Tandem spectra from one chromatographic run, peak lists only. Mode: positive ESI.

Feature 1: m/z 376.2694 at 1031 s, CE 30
| m/z | RelativeIntensity |
| --- | --- |
| 59.0603 | 46 |
| 88.1122 | 100 |
| 106.9399 | 30 |
| 160.9059 | 33 |
| 175.0164 | 30 |
| 327.9103 | 31 |

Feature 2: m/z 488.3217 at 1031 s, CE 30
| m/z | RelativeIntensity |
| --- | --- |
| 74.0961 | 29 |
| 88.1119 | 100 |
| 102.1275 | 35 |
| 238.9242 | 28 |
| 254.2386 | 32 |
| 270.7599 | 27 |

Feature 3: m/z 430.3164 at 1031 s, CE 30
| m/z | RelativeIntensity |
| --- | --- |
| 59.0604 | 49 |
| 77.3373 | 39 |
| 85.3909 | 38 |
| 88.1121 | 100 |
| 102.1277 | 58 |
| 120.1767 | 38 |
| 159.7470 | 48 |

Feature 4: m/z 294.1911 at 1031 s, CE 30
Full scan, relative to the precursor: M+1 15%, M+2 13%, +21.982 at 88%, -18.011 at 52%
| m/z | RelativeIntensity |
| --- | --- |
| 64.7944 | 92 |
| 71.9425 | 87 |
| 78.8795 | 94 |
| 93.6917 | 86 |
| 96.5062 | 83 |
| 109.7872 | 77 |
| 145.6474 | 98 |
| 221.1169 | 100 |

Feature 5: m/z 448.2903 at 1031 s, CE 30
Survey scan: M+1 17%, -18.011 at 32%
| m/z | RelativeIntensity |
| --- | --- |
| 88.1119 | 100 |
| 124.1555 | 18 |
| 154.9121 | 16 |
| 236.8972 | 16 |

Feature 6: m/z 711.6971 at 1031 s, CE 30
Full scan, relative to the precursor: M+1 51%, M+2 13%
| m/z | RelativeIntensity |
| --- | --- |
| 88.1119 | 100 |

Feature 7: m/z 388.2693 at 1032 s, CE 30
| m/z | RelativeIntensity |
| --- | --- |
| 59.0604 | 22 |
| 88.1117 | 100 |

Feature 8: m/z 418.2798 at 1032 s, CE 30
| m/z | RelativeIntensity |
| --- | --- |
| 54.5721 | 42 |
| 54.7921 | 35 |
| 58.2842 | 41 |
| 88.1120 | 100 |
| 89.5460 | 48 |
| 102.1271 | 76 |
| 377.8731 | 36 |

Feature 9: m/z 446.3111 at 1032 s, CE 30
| m/z | RelativeIntensity |
| --- | --- |
| 88.1121 | 100 |
| 102.1285 | 34 |
| 114.0382 | 32 |
| 365.3034 | 33 |
| 395.2350 | 32 |

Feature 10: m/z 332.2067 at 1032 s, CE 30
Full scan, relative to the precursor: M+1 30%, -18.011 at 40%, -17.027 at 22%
| m/z | RelativeIntensity |
| --- | --- |
| 54.4234 | 69 |
| 71.8694 | 76 |
| 72.9818 | 68 |
| 82.2703 | 70 |
| 137.4599 | 71 |
| 150.5643 | 80 |
| 169.0857 | 100 |
| 172.5090 | 92 |
| 182.9631 | 73 |

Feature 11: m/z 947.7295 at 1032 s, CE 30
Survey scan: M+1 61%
| m/z | RelativeIntensity |
| --- | --- |
| 192.0658 | 100 |
| 252.0864 | 29 |
| 342.2367 | 22 |
| 374.7263 | 23 |

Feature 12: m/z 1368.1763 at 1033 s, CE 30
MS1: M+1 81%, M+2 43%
| m/z | RelativeIntensity |
| --- | --- |
| 237.0610 | 7 |
| 265.2555 | 6 |
| 335.9774 | 6 |
| 339.2893 | 100 |
| 353.3040 | 16 |
| 406.3075 | 20 |
| 716.0696 | 7 |

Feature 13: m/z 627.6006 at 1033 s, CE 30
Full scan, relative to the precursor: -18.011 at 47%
| m/z | RelativeIntensity |
| --- | --- |
| 238.2530 | 11 |
| 239.2561 | 12 |
| 250.2530 | 50 |
| 251.2569 | 72 |
| 252.2604 | 35 |
| 268.2626 | 31 |
| 269.2661 | 26 |
| 286.2747 | 29 |
| 287.2773 | 20 |
| 304.2831 | 9 |
| 305.2896 | 9 |
| 340.3587 | 9 |
| 591.5856 | 21 |
| 609.6004 | 100 |

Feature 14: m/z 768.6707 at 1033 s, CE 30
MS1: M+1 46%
| m/z | RelativeIntensity |
| --- | --- |
| 107.8431 | 34 |
| 113.0596 | 100 |
| 164.0083 | 53 |
| 184.0734 | 44 |
| 346.3177 | 39 |
| 725.5424 | 65 |

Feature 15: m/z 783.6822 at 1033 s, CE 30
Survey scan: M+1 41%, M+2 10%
| m/z | RelativeIntensity |
| --- | --- |
| 146.9764 | 60 |
| 184.0740 | 100 |
| 297.6930 | 56 |
| 518.4228 | 51 |

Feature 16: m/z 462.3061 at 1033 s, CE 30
| m/z | RelativeIntensity |
| --- | --- |
| 52.1235 | 47 |
| 88.1123 | 100 |
| 102.1277 | 61 |
| 106.7314 | 48 |
| 145.4493 | 45 |

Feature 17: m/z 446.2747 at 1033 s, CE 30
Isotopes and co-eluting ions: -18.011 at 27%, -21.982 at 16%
| m/z | RelativeIntensity |
| --- | --- |
| 74.0800 | 32 |
| 74.8951 | 28 |
| 88.1118 | 100 |
| 102.1277 | 29 |
| 245.9688 | 30 |
| 352.2936 | 34 |
| 388.6714 | 28 |

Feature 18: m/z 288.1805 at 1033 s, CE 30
| m/z | RelativeIntensity |
| --- | --- |
| 88.0756 | 54 |
| 106.0859 | 100 |
| 227.2021 | 27 |

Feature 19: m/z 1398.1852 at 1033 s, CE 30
| m/z | RelativeIntensity |
| --- | --- |
| 184.0740 | 27 |
| 633.5780 | 100 |
| 1264.8434 | 27 |

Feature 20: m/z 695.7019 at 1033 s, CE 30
| m/z | RelativeIntensity |
| --- | --- |
| 97.1017 | 31 |
| 102.1277 | 100 |
| 206.0259 | 28 |
| 591.8428 | 31 |

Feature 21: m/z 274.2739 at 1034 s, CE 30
| m/z | RelativeIntensity |
| --- | --- |
| 70.0721 | 10 |
| 101.0596 | 11 |
| 239.1270 | 18 |
| 274.2740 | 100 |

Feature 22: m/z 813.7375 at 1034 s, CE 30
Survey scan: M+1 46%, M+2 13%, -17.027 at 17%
| m/z | RelativeIntensity |
| --- | --- |
| 88.1119 | 100 |
| 89.1154 | 12 |
| 95.0857 | 5 |
| 184.0732 | 46 |
| 238.2526 | 7 |
| 250.2533 | 49 |
| 268.2612 | 7 |
| 616.6067 | 7 |
| 634.6168 | 7 |
| 672.6006 | 58 |

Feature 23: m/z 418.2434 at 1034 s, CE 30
| m/z | RelativeIntensity |
| --- | --- |
| 60.0805 | 50 |
| 62.0595 | 38 |
| 88.1121 | 100 |
| 102.1276 | 57 |
| 343.7844 | 40 |

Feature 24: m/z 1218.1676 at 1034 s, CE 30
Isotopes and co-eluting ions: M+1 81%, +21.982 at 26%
| m/z | RelativeIntensity |
| --- | --- |
| 126.4766 | 97 |
| 206.4403 | 98 |
| 223.4200 | 87 |
| 289.2892 | 100 |

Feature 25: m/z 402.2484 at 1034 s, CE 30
| m/z | RelativeIntensity |
| --- | --- |
| 59.9900 | 32 |
| 88.1119 | 100 |
| 102.1274 | 46 |
| 133.9494 | 38 |
| 154.0452 | 35 |

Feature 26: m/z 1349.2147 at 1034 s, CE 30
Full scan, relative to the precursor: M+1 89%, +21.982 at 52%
| m/z | RelativeIntensity |
| --- | --- |
| 238.2530 | 23 |
| 250.2526 | 100 |
| 588.5723 | 33 |
| 606.5783 | 24 |
| 798.4361 | 15 |

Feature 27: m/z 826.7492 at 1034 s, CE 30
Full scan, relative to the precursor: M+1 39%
| m/z | RelativeIntensity |
| --- | --- |
| 102.0919 | 9 |
| 102.1275 | 100 |
| 184.0738 | 33 |
| 202.1056 | 16 |
| 591.1436 | 10 |
| 685.6102 | 9 |
| 688.6959 | 9 |
| 806.5708 | 9 |
| 807.3549 | 12 |

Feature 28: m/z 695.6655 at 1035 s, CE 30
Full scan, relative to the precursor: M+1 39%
| m/z | RelativeIntensity |
| --- | --- |
| 76.8385 | 90 |
| 142.7686 | 99 |
| 204.4693 | 88 |
| 266.7304 | 87 |
| 632.0638 | 100 |

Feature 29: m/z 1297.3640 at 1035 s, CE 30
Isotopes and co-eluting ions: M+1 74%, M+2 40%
| m/z | RelativeIntensity |
| --- | --- |
| 149.0450 | 29 |
| 281.0526 | 32 |
| 285.0081 | 55 |
| 299.0620 | 43 |
| 301.0591 | 20 |
| 341.0171 | 31 |
| 343.0182 | 22 |
| 355.0699 | 100 |
| 356.0701 | 72 |
| 357.0663 | 58 |
| 359.0269 | 64 |
| 360.0302 | 37 |
| 361.0280 | 25 |
| 430.0887 | 20 |

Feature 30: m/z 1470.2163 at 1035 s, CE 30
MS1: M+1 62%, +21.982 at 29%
| m/z | RelativeIntensity |
| --- | --- |
| 166.1563 | 75 |
| 184.0725 | 82 |
| 249.8121 | 65 |
| 339.2885 | 100 |
| 594.9422 | 79 |
| 892.5695 | 68 |
| 1340.2269 | 89 |

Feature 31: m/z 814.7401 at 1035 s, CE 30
| m/z | RelativeIntensity |
| --- | --- |
| 88.1120 | 39 |
| 184.0728 | 100 |
| 238.2515 | 19 |
| 250.2524 | 100 |
| 268.2651 | 10 |
| 321.0520 | 9 |
| 359.8792 | 8 |
| 616.6053 | 23 |
| 634.6173 | 13 |
| 673.6031 | 14 |

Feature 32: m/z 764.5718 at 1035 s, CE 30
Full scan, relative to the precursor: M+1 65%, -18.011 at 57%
| m/z | RelativeIntensity |
| --- | --- |
| 102.1275 | 100 |
| 172.1778 | 7 |
| 335.7040 | 8 |
| 356.7323 | 8 |
| 426.8836 | 7 |
| 445.1270 | 8 |
| 448.7265 | 8 |
| 479.3675 | 11 |
| 756.8246 | 9 |

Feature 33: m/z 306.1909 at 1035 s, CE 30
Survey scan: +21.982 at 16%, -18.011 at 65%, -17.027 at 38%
| m/z | RelativeIntensity |
| --- | --- |
| 58.2603 | 81 |
| 80.4452 | 77 |
| 88.8697 | 100 |
| 101.2534 | 86 |
| 137.3594 | 91 |
| 158.3114 | 77 |
| 260.5229 | 89 |

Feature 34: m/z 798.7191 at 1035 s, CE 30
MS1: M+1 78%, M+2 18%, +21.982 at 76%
| m/z | RelativeIntensity |
| --- | --- |
| 175.5424 | 49 |
| 184.0728 | 100 |
| 250.2538 | 52 |

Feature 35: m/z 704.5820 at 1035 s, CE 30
| m/z | RelativeIntensity |
| --- | --- |
| 84.1795 | 100 |
| 86.3870 | 94 |
| 100.2931 | 90 |
| 450.7138 | 96 |

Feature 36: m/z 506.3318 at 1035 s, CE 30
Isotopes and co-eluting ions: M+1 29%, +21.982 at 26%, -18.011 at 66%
| m/z | RelativeIntensity |
| --- | --- |
| 56.9132 | 19 |
| 88.1121 | 100 |
| 102.1280 | 28 |
| 180.0230 | 23 |

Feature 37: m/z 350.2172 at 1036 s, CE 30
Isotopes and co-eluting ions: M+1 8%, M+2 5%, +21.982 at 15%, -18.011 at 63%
| m/z | RelativeIntensity |
| --- | --- |
| 67.0303 | 86 |
| 86.3465 | 72 |
| 101.6243 | 75 |
| 102.8080 | 100 |
| 125.9246 | 79 |
| 142.4535 | 80 |
| 193.0542 | 94 |
| 205.3223 | 77 |

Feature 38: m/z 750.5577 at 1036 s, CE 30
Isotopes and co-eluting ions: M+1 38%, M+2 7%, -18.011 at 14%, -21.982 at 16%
| m/z | RelativeIntensity |
| --- | --- |
| 80.9562 | 3 |
| 88.1120 | 100 |
| 95.9030 | 3 |
| 304.0506 | 3 |
| 323.9439 | 3 |

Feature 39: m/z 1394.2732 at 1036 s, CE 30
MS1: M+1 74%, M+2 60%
| m/z | RelativeIntensity |
| --- | --- |
| 202.6393 | 100 |
| 484.5976 | 96 |

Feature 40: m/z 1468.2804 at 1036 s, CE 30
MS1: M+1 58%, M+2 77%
| m/z | RelativeIntensity |
| --- | --- |
| 163.5527 | 50 |
| 167.4939 | 60 |
| 184.0731 | 100 |
| 196.4306 | 56 |
| 342.2887 | 47 |
| 652.4716 | 57 |

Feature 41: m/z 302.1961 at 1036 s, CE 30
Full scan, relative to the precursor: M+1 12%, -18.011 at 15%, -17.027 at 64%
| m/z | RelativeIntensity |
| --- | --- |
| 54.6992 | 87 |
| 72.5096 | 89 |
| 116.3643 | 88 |
| 117.9641 | 90 |
| 135.5246 | 84 |
| 166.4950 | 100 |
| 277.9042 | 75 |

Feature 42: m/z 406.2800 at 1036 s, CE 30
| m/z | RelativeIntensity |
| --- | --- |
| 54.3312 | 33 |
| 62.4930 | 36 |
| 63.2619 | 40 |
| 72.1943 | 33 |
| 79.2539 | 35 |
| 88.1119 | 100 |
| 100.4355 | 36 |
| 205.2978 | 35 |
| 219.6449 | 30 |
| 223.7346 | 37 |
| 254.9864 | 39 |
| 271.4709 | 39 |

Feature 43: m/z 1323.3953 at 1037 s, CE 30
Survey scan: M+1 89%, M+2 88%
| m/z | RelativeIntensity |
| --- | --- |
| 165.5611 | 100 |
| 1199.2261 | 97 |

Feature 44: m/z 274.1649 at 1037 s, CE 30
| m/z | RelativeIntensity |
| --- | --- |
| 109.0725 | 83 |
| 193.1202 | 91 |
| 220.0088 | 78 |
| 239.1283 | 100 |

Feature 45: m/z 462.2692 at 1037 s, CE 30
| m/z | RelativeIntensity |
| --- | --- |
| 53.1770 | 34 |
| 55.1090 | 31 |
| 74.2998 | 34 |
| 88.1122 | 100 |
| 94.5301 | 32 |
| 102.1278 | 71 |
| 115.4022 | 34 |
| 138.2716 | 35 |
| 382.9323 | 34 |

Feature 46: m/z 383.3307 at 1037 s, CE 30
| m/z | RelativeIntensity |
| --- | --- |
| 109.8520 | 12 |
| 236.8837 | 13 |
| 240.2233 | 15 |
| 383.3303 | 100 |

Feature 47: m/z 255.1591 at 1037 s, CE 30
| m/z | RelativeIntensity |
| --- | --- |
| 54.6739 | 90 |
| 67.8749 | 66 |
| 108.9658 | 83 |
| 123.0800 | 100 |
| 211.8594 | 70 |

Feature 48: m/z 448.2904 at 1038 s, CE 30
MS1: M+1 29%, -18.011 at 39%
| m/z | RelativeIntensity |
| --- | --- |
| 59.0604 | 21 |
| 64.4623 | 13 |
| 88.1121 | 100 |
| 144.9591 | 15 |
| 167.6562 | 15 |

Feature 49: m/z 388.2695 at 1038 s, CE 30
| m/z | RelativeIntensity |
| --- | --- |
| 88.1118 | 100 |
| 146.8275 | 20 |
| 213.3443 | 19 |

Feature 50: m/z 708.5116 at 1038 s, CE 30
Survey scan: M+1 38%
| m/z | RelativeIntensity |
| --- | --- |
| 88.1124 | 10 |
| 165.0285 | 10 |
| 231.7926 | 12 |
| 439.2029 | 12 |
| 475.2575 | 10 |
| 495.2649 | 92 |
| 517.5358 | 11 |
| 551.3311 | 100 |
| 561.4104 | 14 |
| 607.3934 | 78 |
| 663.4532 | 47 |

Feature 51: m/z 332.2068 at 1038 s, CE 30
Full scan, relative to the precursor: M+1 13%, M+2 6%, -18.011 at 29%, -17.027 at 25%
| m/z | RelativeIntensity |
| --- | --- |
| 52.0396 | 46 |
| 88.1122 | 100 |
| 89.9888 | 47 |
| 107.1311 | 47 |
| 130.0716 | 45 |
| 224.2282 | 45 |

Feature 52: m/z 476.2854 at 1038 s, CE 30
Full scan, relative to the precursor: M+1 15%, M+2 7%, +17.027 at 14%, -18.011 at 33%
| m/z | RelativeIntensity |
| --- | --- |
| 59.0602 | 67 |
| 74.0965 | 72 |
| 88.1120 | 100 |
| 102.1271 | 56 |
| 281.2710 | 50 |
| 343.3844 | 57 |
| 386.2464 | 41 |
| 416.2457 | 43 |
| 437.1555 | 42 |

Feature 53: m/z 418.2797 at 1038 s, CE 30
| m/z | RelativeIntensity |
| --- | --- |
| 59.0603 | 74 |
| 74.0965 | 50 |
| 88.1118 | 100 |
| 221.2352 | 39 |
| 260.0863 | 42 |
| 275.3088 | 34 |
| 408.6946 | 41 |

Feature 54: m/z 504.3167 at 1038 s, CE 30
| m/z | RelativeIntensity |
| --- | --- |
| 59.0605 | 37 |
| 88.1120 | 100 |
| 98.9127 | 31 |
| 131.8882 | 40 |
| 221.2599 | 31 |
| 346.9890 | 32 |
| 485.4284 | 32 |

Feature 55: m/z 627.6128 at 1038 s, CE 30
| m/z | RelativeIntensity |
| --- | --- |
| 89.0599 | 100 |
| 133.0865 | 90 |
| 141.8207 | 79 |
| 157.0562 | 83 |
| 223.9778 | 91 |
| 536.4546 | 79 |
| 609.6045 | 89 |

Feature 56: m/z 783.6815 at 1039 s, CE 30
| m/z | RelativeIntensity |
| --- | --- |
| 88.1119 | 100 |
| 134.8734 | 6 |
| 184.0737 | 44 |
| 300.3315 | 6 |
| 616.1262 | 7 |

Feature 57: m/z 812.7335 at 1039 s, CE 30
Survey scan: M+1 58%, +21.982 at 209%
| m/z | RelativeIntensity |
| --- | --- |
| 87.0773 | 41 |
| 88.1122 | 100 |
| 179.1843 | 40 |
| 184.0735 | 99 |
| 250.2536 | 85 |
| 359.6965 | 41 |
| 529.9233 | 40 |
| 671.5988 | 82 |

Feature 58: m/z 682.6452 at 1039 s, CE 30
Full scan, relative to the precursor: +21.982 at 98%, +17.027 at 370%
| m/z | RelativeIntensity |
| --- | --- |
| 88.1124 | 99 |
| 111.9083 | 84 |
| 150.9760 | 88 |
| 381.2622 | 100 |

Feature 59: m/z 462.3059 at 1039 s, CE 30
| m/z | RelativeIntensity |
| --- | --- |
| 59.0602 | 96 |
| 88.1117 | 100 |
| 97.0638 | 55 |
| 102.1275 | 81 |
| 158.8971 | 46 |
| 307.0658 | 47 |
| 345.2558 | 41 |

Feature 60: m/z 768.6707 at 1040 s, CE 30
| m/z | RelativeIntensity |
| --- | --- |
| 85.0646 | 39 |
| 164.0088 | 79 |
| 445.3331 | 63 |
| 447.3503 | 52 |
| 605.5869 | 55 |
| 725.5454 | 100 |

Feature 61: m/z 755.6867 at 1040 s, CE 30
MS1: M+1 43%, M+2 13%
| m/z | RelativeIntensity |
| --- | --- |
| 79.9428 | 81 |
| 86.1110 | 76 |
| 124.8311 | 82 |
| 313.0496 | 100 |

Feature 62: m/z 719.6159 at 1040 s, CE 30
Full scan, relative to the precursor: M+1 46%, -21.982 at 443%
| m/z | RelativeIntensity |
| --- | --- |
| 79.9577 | 6 |
| 80.0691 | 1 |
| 162.9351 | 1 |
| 421.1494 | 1 |
| 452.0456 | 1 |
| 659.5997 | 3 |
| 719.6152 | 100 |

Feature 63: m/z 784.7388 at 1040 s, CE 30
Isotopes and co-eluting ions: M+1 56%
| m/z | RelativeIntensity |
| --- | --- |
| 88.1119 | 100 |
| 184.0739 | 6 |

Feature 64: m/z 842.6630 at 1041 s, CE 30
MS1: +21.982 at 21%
| m/z | RelativeIntensity |
| --- | --- |
| 105.9444 | 4 |
| 107.9083 | 5 |
| 156.1386 | 12 |
| 184.0732 | 100 |
| 260.8014 | 4 |
| 317.6600 | 4 |

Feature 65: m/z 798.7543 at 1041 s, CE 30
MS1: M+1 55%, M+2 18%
| m/z | RelativeIntensity |
| --- | --- |
| 102.1275 | 26 |
| 238.2532 | 18 |
| 239.2563 | 16 |
| 250.2527 | 100 |
| 251.2561 | 86 |
| 252.2598 | 29 |
| 268.2649 | 9 |
| 269.2665 | 4 |
| 606.6129 | 5 |
| 616.6039 | 4 |
| 617.6074 | 8 |
| 618.6088 | 33 |
| 620.6227 | 11 |
| 636.6207 | 8 |

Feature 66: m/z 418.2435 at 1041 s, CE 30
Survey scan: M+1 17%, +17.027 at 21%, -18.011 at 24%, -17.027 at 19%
| m/z | RelativeIntensity |
| --- | --- |
| 59.0326 | 28 |
| 71.0195 | 30 |
| 74.0963 | 38 |
| 88.1121 | 100 |
| 102.1276 | 36 |
| 134.1212 | 28 |
| 137.1812 | 29 |

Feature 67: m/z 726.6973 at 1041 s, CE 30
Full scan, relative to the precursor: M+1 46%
| m/z | RelativeIntensity |
| --- | --- |
| 83.3049 | 88 |
| 84.4083 | 98 |
| 109.5171 | 86 |
| 398.1301 | 91 |
| 616.9039 | 100 |

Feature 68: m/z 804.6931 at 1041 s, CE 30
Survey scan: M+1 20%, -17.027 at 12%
| m/z | RelativeIntensity |
| --- | --- |
| 184.0732 | 100 |
| 185.0769 | 21 |
| 186.0774 | 13 |

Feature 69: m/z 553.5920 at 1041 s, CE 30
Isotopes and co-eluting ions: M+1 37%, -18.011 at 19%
| m/z | RelativeIntensity |
| --- | --- |
| 59.0606 | 100 |
| 94.8368 | 87 |
| 98.4544 | 100 |
| 168.5612 | 90 |
| 182.8584 | 90 |
| 224.7490 | 79 |

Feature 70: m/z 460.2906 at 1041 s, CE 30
| m/z | RelativeIntensity |
| --- | --- |
| 88.1119 | 99 |
| 102.1275 | 56 |
| 119.0853 | 100 |
| 159.0660 | 92 |
| 184.8296 | 31 |
| 242.2025 | 37 |
| 383.3172 | 84 |
| 457.4063 | 35 |

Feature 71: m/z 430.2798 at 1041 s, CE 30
| m/z | RelativeIntensity |
| --- | --- |
| 56.5351 | 36 |
| 57.0382 | 40 |
| 58.4744 | 38 |
| 69.1663 | 33 |
| 88.1120 | 100 |
| 199.4713 | 36 |
| 334.8344 | 36 |

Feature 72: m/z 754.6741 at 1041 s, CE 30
| m/z | RelativeIntensity |
| --- | --- |
| 345.2576 | 84 |
| 472.1405 | 100 |
| 538.7746 | 97 |
| 717.3793 | 91 |

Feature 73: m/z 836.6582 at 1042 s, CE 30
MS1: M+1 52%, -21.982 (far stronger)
| m/z | RelativeIntensity |
| --- | --- |
| 92.9627 | 6 |
| 93.0736 | 1 |
| 184.0734 | 2 |
| 185.0763 | 1 |
| 470.3096 | 1 |
| 836.6580 | 100 |

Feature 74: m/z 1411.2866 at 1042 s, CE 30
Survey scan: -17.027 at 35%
| m/z | RelativeIntensity |
| --- | --- |
| 168.9846 | 84 |
| 242.1799 | 89 |
| 745.9866 | 100 |
| 1017.4513 | 96 |
| 1136.7468 | 92 |
| 1394.0793 | 95 |

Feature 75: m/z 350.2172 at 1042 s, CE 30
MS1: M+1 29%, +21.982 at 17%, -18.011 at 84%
| m/z | RelativeIntensity |
| --- | --- |
| 85.0654 | 93 |
| 132.1278 | 98 |
| 248.7852 | 98 |
| 277.8643 | 100 |

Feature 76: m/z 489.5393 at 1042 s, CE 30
| m/z | RelativeIntensity |
| --- | --- |
| 57.0698 | 63 |
| 59.0604 | 100 |
| 69.0699 | 30 |
| 71.0852 | 43 |
| 83.0853 | 26 |
| 85.1013 | 39 |
| 88.1122 | 66 |
| 97.1012 | 75 |
| 111.1163 | 42 |
| 256.2122 | 27 |
| 400.9044 | 31 |
| 475.0562 | 28 |

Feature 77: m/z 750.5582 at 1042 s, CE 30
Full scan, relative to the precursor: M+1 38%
| m/z | RelativeIntensity |
| --- | --- |
| 88.1120 | 100 |
| 444.7516 | 5 |
| 449.0424 | 5 |
| 453.2285 | 5 |

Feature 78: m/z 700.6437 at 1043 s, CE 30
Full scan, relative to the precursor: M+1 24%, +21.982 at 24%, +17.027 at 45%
| m/z | RelativeIntensity |
| --- | --- |
| 83.0494 | 45 |
| 91.7120 | 40 |
| 111.6621 | 38 |
| 113.0598 | 100 |
| 128.2626 | 40 |
| 128.5913 | 42 |

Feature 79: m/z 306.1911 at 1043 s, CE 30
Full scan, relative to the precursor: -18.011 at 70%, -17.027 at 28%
| m/z | RelativeIntensity |
| --- | --- |
| 55.5501 | 57 |
| 65.7608 | 50 |
| 91.2591 | 63 |
| 99.8027 | 60 |
| 113.0598 | 100 |
| 178.4918 | 52 |
| 185.4754 | 53 |

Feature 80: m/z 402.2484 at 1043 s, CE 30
| m/z | RelativeIntensity |
| --- | --- |
| 50.8135 | 48 |
| 71.3683 | 59 |
| 82.4698 | 50 |
| 88.1122 | 100 |
| 102.1278 | 71 |
| 109.1838 | 51 |
| 136.3518 | 58 |
| 156.4704 | 53 |
| 158.2455 | 57 |
| 344.4408 | 52 |

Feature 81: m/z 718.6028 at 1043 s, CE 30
| m/z | RelativeIntensity |
| --- | --- |
| 390.7942 | 12 |
| 441.3097 | 11 |
| 718.6047 | 100 |

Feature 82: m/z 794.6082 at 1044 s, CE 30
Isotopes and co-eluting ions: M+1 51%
| m/z | RelativeIntensity |
| --- | --- |
| 238.2528 | 18 |
| 250.2529 | 100 |
| 268.2632 | 8 |
| 384.3835 | 3 |
| 604.6024 | 5 |
| 616.6024 | 21 |
| 618.6183 | 8 |
| 634.6122 | 5 |

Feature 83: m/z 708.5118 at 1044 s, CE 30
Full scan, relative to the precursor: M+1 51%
| m/z | RelativeIntensity |
| --- | --- |
| 495.2630 | 100 |
| 551.3292 | 79 |
| 607.3953 | 72 |
| 663.4536 | 43 |

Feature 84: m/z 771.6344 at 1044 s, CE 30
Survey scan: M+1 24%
| m/z | RelativeIntensity |
| --- | --- |
| 95.0851 | 27 |
| 109.1016 | 28 |
| 123.1160 | 21 |
| 184.0739 | 47 |
| 365.3055 | 99 |
| 366.3097 | 100 |

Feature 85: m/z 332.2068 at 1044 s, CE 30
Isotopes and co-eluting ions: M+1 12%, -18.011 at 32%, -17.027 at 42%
| m/z | RelativeIntensity |
| --- | --- |
| 88.1120 | 100 |
| 99.0439 | 86 |
| 119.9668 | 99 |
| 185.0622 | 92 |

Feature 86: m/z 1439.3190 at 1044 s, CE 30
| m/z | RelativeIntensity |
| --- | --- |
| 184.0728 | 100 |
| 190.9182 | 23 |
| 290.2762 | 18 |
| 338.1027 | 18 |
| 364.7856 | 17 |
| 426.6574 | 21 |
| 558.3316 | 26 |
| 1198.3488 | 22 |

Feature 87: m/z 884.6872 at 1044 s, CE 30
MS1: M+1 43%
| m/z | RelativeIntensity |
| --- | --- |
| 101.0067 | 92 |
| 101.2667 | 96 |
| 101.3624 | 91 |
| 106.7301 | 88 |
| 344.4959 | 92 |
| 680.3959 | 100 |

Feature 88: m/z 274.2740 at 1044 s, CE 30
| m/z | RelativeIntensity |
| --- | --- |
| 218.0600 | 14 |
| 239.1288 | 20 |
| 261.2804 | 14 |
| 274.2740 | 100 |

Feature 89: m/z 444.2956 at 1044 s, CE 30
| m/z | RelativeIntensity |
| --- | --- |
| 59.0604 | 45 |
| 88.1119 | 100 |
| 102.1279 | 36 |
| 243.9258 | 29 |
| 257.8136 | 30 |
| 294.2956 | 36 |
| 379.0294 | 29 |

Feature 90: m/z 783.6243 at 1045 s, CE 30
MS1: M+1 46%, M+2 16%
| m/z | RelativeIntensity |
| --- | --- |
| 88.1120 | 84 |
| 184.0738 | 100 |
| 205.7817 | 38 |
| 283.9466 | 41 |

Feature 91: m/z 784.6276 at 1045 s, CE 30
| m/z | RelativeIntensity |
| --- | --- |
| 88.1118 | 100 |
| 184.0740 | 44 |
| 251.2868 | 13 |
| 309.2069 | 14 |
| 460.7598 | 14 |
| 641.9478 | 15 |
| 699.8323 | 13 |

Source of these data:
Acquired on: Thermo Orbitrap ID-X Tribrid
Method: positive mode lipidomics, C18
Run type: pooled QC
Run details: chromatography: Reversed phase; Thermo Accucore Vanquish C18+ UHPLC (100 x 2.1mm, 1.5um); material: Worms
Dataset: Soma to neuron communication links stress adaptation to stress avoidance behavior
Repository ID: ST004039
